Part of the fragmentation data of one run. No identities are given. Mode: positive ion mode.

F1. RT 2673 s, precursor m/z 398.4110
199.0931/62  211.1510/28  255.1625/38  267.1710/62  268.0414/48  269.2993/30  285.3486/27  297.2767/44  298.1766/31  299.1563/595  300.1023/34  311.3081/29  313.2773/29  327.1636/29  338.1461/138  339.1390/41  341.2448/60  342.3732/84  352.3794/131  353.3484/120  354.2075/66  356.2413/34  362.1447/60  370.4480/71  380.3620/1000  381.3152/613  382.2288/35  389.9584/111

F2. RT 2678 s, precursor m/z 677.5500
124.9994/21  184.0728/1000  185.0764/283  186.0770/133

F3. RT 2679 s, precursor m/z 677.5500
184.0282/1000  185.0266/368  186.0068/140  555.4798/68  619.3256/23  621.4017/23  659.6196/258

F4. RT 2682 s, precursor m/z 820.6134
227.1587/790  255.2177/1000  481.4473/27  482.3166/28  487.4176/29  515.4524/39  635.6056/29  733.6392/34  784.7850/22  802.6935/119  803.7765/563

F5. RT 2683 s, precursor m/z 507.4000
225.0583/25  253.1710/33  295.3253/22  321.2791/24  357.2568/33  377.2494/24  395.3703/22  409.4245/56  419.3973/26  433.4666/59  445.5294/42  447.4405/169  448.5341/54  449.5079/76  451.3290/45  461.5529/33  465.3533/22  471.4991/114  472.3639/33  475.6575/49  477.4943/24  489.4922/1000  490.3909/70  499.0739/25

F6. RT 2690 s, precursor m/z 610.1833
149.0445/166  167.0550/54  221.0836/251  225.0424/25  239.0941/168  266.9984/34  281.0504/123  285.0089/277  299.0609/222  344.9755/45  355.0688/1000  400.9836/104  415.0351/100  418.9946/76  489.0540/26

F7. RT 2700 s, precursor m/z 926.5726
287.0665/172  547.3857/165  549.4316/146  565.4713/226  622.6516/170  663.8617/143  665.4431/140  666.6111/169  697.6917/134  698.6547/357  741.6853/246  752.7565/147  757.5585/166  776.6311/1000  782.6664/180  812.7424/189  840.7639/166  841.6687/651  842.6466/188  848.5441/230  852.9156/167  855.7056/136  867.7830/198  868.6052/449  879.5802/146  892.0258/289  908.7167/757  909.7307/218

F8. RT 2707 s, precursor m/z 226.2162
97.0565/33  99.0986/22  123.1570/87  141.1832/149  144.1508/22  166.1720/465  167.2155/1000  180.1613/54  190.1985/34  209.2591/193

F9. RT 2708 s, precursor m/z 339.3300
185.1791/39  199.1935/38  209.2202/24  213.2612/60  227.2193/54  237.2926/21  241.2445/68  251.2584/23  275.3358/35  293.3632/52  321.3560/1000

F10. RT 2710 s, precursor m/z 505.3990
120.0853/49  123.1151/43  167.2048/41  193.1978/52  221.1327/128  281.2054/101  297.3059/64  299.9785/89  337.1928/55  347.2799/55  371.2376/48  375.4614/46  377.4063/95  411.4450/46  413.2851/42  417.2822/44  431.2424/71  433.4448/50  443.4708/48  445.4023/101  447.2370/54  449.0657/74  464.3340/57  469.4672/113  486.7992/160  487.5670/1000  488.4414/189  497.0381/298

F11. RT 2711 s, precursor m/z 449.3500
85.0991/239  86.0724/153  99.1045/263  123.0685/35  137.1150/38  141.0910/950  142.1137/801  143.1266/162  149.0759/65  151.1362/45  167.2105/27  289.0728/321  290.1500/1000  291.1886/964  307.3058/182  308.2281/601  309.2444/677  333.3997/24  345.0361/28  361.3840/70  389.4627/69  393.4384/39  407.4703/51  415.0159/24  421.4869/23  431.4713/837  432.4632/68  433.2728/87

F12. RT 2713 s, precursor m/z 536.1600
147.0653/26  149.0444/634  167.0549/204  221.0836/99  223.0629/83  225.0423/80  239.0943/67  281.0504/548  299.0609/1000  326.9646/65  341.0166/72  344.9752/335  355.0682/29  359.0276/140  415.0352/194

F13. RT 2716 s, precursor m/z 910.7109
255.2429/91  367.2562/97  469.4796/95  533.4147/84  575.6676/175  583.6578/90  609.5415/127  614.4331/105  648.4379/129  649.7048/132  650.6677/1000  651.6978/81  663.4420/105  664.1755/177  668.7751/120  790.6315/106  805.4501/124  811.1935/81  825.5554/102  850.8380/110  852.0621/150  866.5967/117  875.7737/249  881.0746/128  882.6005/86  892.7076/316  893.6609/204  896.6116/87

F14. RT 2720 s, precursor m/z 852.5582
184.0593/327  287.0602/29  524.4548/20  667.7430/48  751.9307/24  765.5925/1000  766.5784/49  767.6792/26  789.4073/29  792.6846/25  793.7230/40  795.0973/21  816.7615/21  824.9532/21  834.7592/189  835.5952/76

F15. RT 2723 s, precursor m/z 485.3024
106.8890/185  109.1008/394  122.0368/248  133.0858/291  149.0592/370  149.9601/200  200.2271/250  209.0801/237  252.0349/196  365.2741/495  371.8531/226  385.9901/221  425.2937/462  466.4954/387  485.3091/1000

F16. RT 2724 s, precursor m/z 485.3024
253.2094/90  267.2618/113  283.3233/78  297.2577/71  335.2267/93  353.3085/69  356.4422/65  359.3088/79  367.3460/66  385.4305/83  390.9130/72  392.2249/91  409.4664/117  411.3070/78  423.4023/78  425.4034/471  426.4676/126  427.3360/149  428.7791/94  439.4034/89  441.4066/102  449.4299/93  453.4551/83  457.4592/76  466.5533/312  467.4843/1000  468.5155/604  477.0195/99

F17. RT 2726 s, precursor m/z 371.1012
95.0852/22  114.1280/41  133.0858/28  171.1129/28  266.9980/96  268.9780/27  281.0517/33  282.3151/91  285.0088/1000  299.0606/43  300.3250/303  301.3280/59  339.0407/22  352.3919/47  355.0688/587

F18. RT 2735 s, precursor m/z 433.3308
95.0854/31  98.9841/1000  109.1013/27  123.1166/28  149.0229/92  208.9525/101  210.9493/134  316.3503/20

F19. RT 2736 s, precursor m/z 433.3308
85.0990/206  99.1218/129  127.1091/351  141.0786/548  149.0684/323  177.1709/34  209.0608/56  210.9459/65  275.1385/798  289.1071/1000  293.1712/206  307.2204/193  318.9716/71  320.9182/646  322.0114/29  322.9269/410  324.0677/23  343.1169/28  344.0402/29  345.0788/42  375.4001/34  377.4027/23  391.3703/45  397.3828/25  414.3016/21  415.4319/433  416.3358/157

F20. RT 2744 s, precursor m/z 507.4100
225.0540/72  249.2008/21  253.1087/57  280.2731/25  281.1222/35  377.1737/23  389.4129/23  391.4317/27  395.3808/29  407.3211/26  419.4579/75  445.4073/25  447.4123/130  448.4243/215  449.3968/92  451.3779/27  461.5427/112  471.5325/91  479.4725/30  489.4879/1000  490.5216/98  498.2625/23  499.1063/31

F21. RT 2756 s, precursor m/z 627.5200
203.1938/26  269.2136/35  270.3260/55  271.2812/27  314.3493/497  339.2922/452  340.2989/1000  341.3086/580  394.4727/27  395.3606/23  469.3942/30  569.5274/21  571.5667/31  609.5561/97  610.4438/50

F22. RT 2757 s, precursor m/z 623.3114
267.2898/407  322.0649/206  563.5231/37  567.4506/160  604.9749/48  606.2537/1000

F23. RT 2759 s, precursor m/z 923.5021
95.0854/54  109.1012/31  119.0852/33  121.1008/42  203.1782/41  227.1997/152  265.2518/36  280.9718/122  298.9922/1000  316.9957/29  321.2086/103  339.2203/33  339.2883/516  343.1934/689  361.2727/67  369.2095/48  399.2191/109  457.2017/94  475.2111/126  479.1847/92  545.2173/49  567.2028/33  619.2521/40  625.5170/219  637.2667/49  659.2476/63  779.4517/83  923.4924/354

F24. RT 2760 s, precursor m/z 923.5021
299.0110/422  339.2981/55  343.2491/182  399.2738/31  457.2675/47  479.3835/85  545.3842/41  563.3888/23  567.3818/79  585.3434/68  619.3403/92  625.6611/51  641.3785/62  663.6086/1000  681.6198/122  779.6613/47  905.7125/59

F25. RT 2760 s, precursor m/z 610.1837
104.1070/21  149.0445/191  167.0549/59  184.0728/62  221.0836/279  225.0421/36  239.0941/188  266.9981/38  281.0505/131  285.0089/362  299.0610/241  344.9754/58  355.0690/1000  400.9836/122  415.0355/94  418.9944/100

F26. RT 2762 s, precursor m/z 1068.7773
99.0438/22  111.0438/24  155.0695/21  227.1997/940  255.2309/244  283.2623/1000

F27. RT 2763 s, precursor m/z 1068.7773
227.1703/301  255.2066/137  283.2476/1000  284.0494/25  415.4094/20  531.4794/24  543.5226/24  587.5022/25  1051.0078/34  1051.9333/148

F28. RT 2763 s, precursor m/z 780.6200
124.9996/24  184.0729/328  185.0766/63  186.0771/25  227.2000/948  255.2312/1000

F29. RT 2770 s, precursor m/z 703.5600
183.9991/1000  184.9884/313  185.9945/103  684.7512/25  685.6658/191  686.5240/26

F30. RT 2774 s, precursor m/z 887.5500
311.3710/28  340.3164/34  343.2594/22  441.4660/46  621.7029/24  625.0452/30  625.7422/129  626.6752/292  627.6808/1000  640.7045/21  644.5555/24  665.7255/23  699.5771/23  701.6174/22  757.6471/35  800.4678/40  801.9449/23  802.6726/261  803.7323/39  811.7791/22  827.5800/46  828.8135/27  835.0724/21  844.0554/68  855.8157/111  869.6620/160

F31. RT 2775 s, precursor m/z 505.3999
109.0389/39  135.0487/46  209.0269/31  221.1964/76  245.1998/22  249.0636/87  253.2598/51  281.2136/120  283.1101/233  293.2121/60  298.2951/56  393.2195/47  401.2872/56  405.1184/55  428.1578/62  431.3832/55  432.7928/74  433.4572/61  443.4455/259  444.4597/58  445.3435/106  447.7574/32  469.4700/317  473.4140/70  474.4858/105  487.5192/1000  488.5202/309  496.8927/102

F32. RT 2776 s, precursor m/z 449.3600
85.0736/145  99.0463/121  141.0739/666  142.0962/381  143.1890/132  148.9887/26  151.0860/38  289.0536/388  290.1362/1000  291.1567/930  307.0577/37  308.2525/129  309.2745/183  391.4630/73  393.2810/25  413.3592/41  430.7135/55  431.5083/311  432.3446/30  433.1648/28

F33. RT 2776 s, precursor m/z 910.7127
95.0852/34  106.8874/23  203.0523/23  227.1998/37  255.2310/34  265.0083/39  283.0182/1000  283.2623/21  284.0217/421  285.0225/481  286.0249/77  339.2885/35  340.2896/41  341.2916/23  626.5184/51  627.5216/60  628.5258/105  648.4995/71  649.5034/57  650.5078/140  663.2771/26  664.2872/42  668.5199/21

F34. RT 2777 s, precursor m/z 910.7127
269.0521/26  283.1932/114  284.0938/76  285.0529/98  558.6595/22  575.8410/37  625.6311/21  626.5983/41  627.6328/55  628.6122/89  647.4604/116  648.6097/430  649.6594/506  650.6528/1000  651.6523/149  667.6627/25  723.7218/23  825.6406/43  834.7458/24  850.7119/29  875.8888/73  892.7520/62  893.7411/69  896.6653/21  901.5850/21

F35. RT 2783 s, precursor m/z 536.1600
149.0444/505  167.0549/162  221.0835/105  223.0629/100  225.0420/29  239.0940/61  281.0503/550  299.0609/1000  326.9647/44  341.0167/76  344.9751/212  355.0680/20  359.0274/160  415.0353/429  503.1067/27

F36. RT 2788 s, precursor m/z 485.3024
183.1017/62  197.2048/101  281.2202/68  293.3608/60  296.3393/61  297.3045/71  319.2982/95  341.3736/80  353.3842/85  356.4326/65  359.3227/162  363.4460/121  379.3413/65  383.3586/116  407.3894/59  411.3618/75  424.3315/74  425.4535/390  426.4334/134  427.4581/228  439.4662/85  441.3042/67  442.4848/118  450.5123/107  466.4756/283  467.4236/1000  468.4057/442  476.5556/103

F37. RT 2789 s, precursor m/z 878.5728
287.0135/223  481.0332/107  509.2540/106  599.4843/79  623.7590/132  630.4808/89  680.6245/87  707.8632/78  723.6687/110  730.8458/78  738.5460/111  746.9852/143  781.0861/127  782.7643/86  791.6340/1000  793.2941/99  802.7804/122  815.5720/194  817.4169/173  818.7982/187  819.8193/134  820.8162/96  826.8053/117  831.3258/99  834.7943/84  843.4735/124  860.6895/657  861.6447/507

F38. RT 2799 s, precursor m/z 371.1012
149.0443/42  266.9984/102  268.9777/34  281.0505/41  285.0089/1000  299.0608/87  300.3252/48  355.0689/350  361.2487/24

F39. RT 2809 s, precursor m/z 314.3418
296.3555/1000  297.2519/45

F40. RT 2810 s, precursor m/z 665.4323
123.0409/28  146.9812/247  149.0590/51  184.0719/85  186.9410/21  191.1077/27  227.2038/25  344.3206/21  479.2261/32  497.2439/97  501.4832/39  519.4986/44  535.2960/148  540.4727/257  541.4758/1000  553.3029/162  591.3560/211  609.3605/71  646.1407/21  647.4189/251  660.0937/20

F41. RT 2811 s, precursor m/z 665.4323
540.5765/67  541.5547/124  553.4898/24  591.4449/101  609.3925/384  647.5108/1000  648.6053/31

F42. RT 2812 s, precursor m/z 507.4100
225.0114/46  253.0446/33  263.1455/29  349.2152/24  351.2801/30  391.3692/27  409.3398/24  419.3248/60  431.3415/30  433.4517/34  445.4373/30  447.3297/101  448.3839/143  449.6607/55  457.4868/30  471.5343/91  475.5081/45  477.5613/42  479.3965/24  489.4828/1000  490.5452/102  498.9431/24

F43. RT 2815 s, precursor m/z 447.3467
85.1125/117  99.0945/104  141.1248/564  148.9902/45  287.7108/26  289.1517/1000  307.1934/201  431.1632/30

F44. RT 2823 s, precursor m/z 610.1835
149.0444/161  167.0549/52  221.0835/240  225.0421/26  239.0941/163  266.9979/31  281.0503/120  285.0088/276  299.0609/210  344.9754/50  355.0688/1000  373.0788/21  400.9837/96  415.0353/104  418.9942/75

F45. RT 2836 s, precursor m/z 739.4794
184.0304/227  184.9243/32  227.1508/22  503.2720/43  556.4963/47  598.5344/25  680.5197/1000  681.4834/28  721.5288/69  722.5316/22

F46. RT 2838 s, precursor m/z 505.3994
164.1742/29  193.1031/39  225.2271/34  249.1358/43  281.2379/68  282.0958/29  283.2245/54  311.2386/29  343.2694/52  345.2097/29  349.1758/48  377.1982/55  394.4221/40  417.2240/58  431.4332/79  443.4672/27  445.3557/87  447.4084/34  459.5643/150  460.9283/33  466.5144/37  469.5540/248  470.4048/45  487.5222/1000  488.4972/60  489.4298/34  496.1095/35  496.9727/188

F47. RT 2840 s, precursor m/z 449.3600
85.1113/119  86.0892/71  99.0748/167  100.0979/58  141.0933/560  142.0897/408  143.1259/101  149.0606/36  150.0443/45  151.1014/30  288.2756/29  289.2469/412  290.1986/881  291.1783/1000  291.9926/29  307.3022/30  308.2588/152  309.1854/211  337.3416/20  375.4433/23  389.4197/55  393.4155/30  413.4017/68  430.3428/85  431.4168/446  432.3087/34  433.1962/70

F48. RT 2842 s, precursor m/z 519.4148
281.0658/101  387.4406/41  415.2472/33  417.4433/62  418.3338/65  419.3590/55  429.4641/59  433.1146/31  435.2882/29  443.5099/60  445.3484/36  446.4590/35  456.4995/37  459.2930/47  460.2910/33  461.4696/130  462.5160/66  463.4492/220  464.3844/32  473.5122/77  475.7030/72  483.4580/55  487.4612/54  500.5822/78  501.5525/1000  502.3775/132  503.3099/78  510.7300/40

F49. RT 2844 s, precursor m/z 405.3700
293.2778/1000  294.3188/70  345.3629/22  387.3779/182  388.3587/35

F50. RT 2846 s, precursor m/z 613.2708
239.2271/404  327.3337/117  340.1018/213  355.1011/53  356.1093/150  357.1304/164  358.0867/163  580.2701/24  594.8415/85  595.7146/204  596.3359/1000

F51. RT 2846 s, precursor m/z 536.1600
147.0653/21  149.0445/447  167.0550/136  221.0836/103  223.0630/95  225.0423/23  239.0942/63  281.0505/571  297.0815/24  299.0611/1000  326.9648/27  341.0169/84  344.9755/135  359.0277/155  415.0355/576  503.1057/81

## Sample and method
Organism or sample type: Homo sapiens
Instrument: LTQ Orbitrap Velos
Material: primary lung fibroblasts
Time: 0 h
Method: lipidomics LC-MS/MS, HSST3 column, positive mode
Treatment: icMERS-CoV infection
Title: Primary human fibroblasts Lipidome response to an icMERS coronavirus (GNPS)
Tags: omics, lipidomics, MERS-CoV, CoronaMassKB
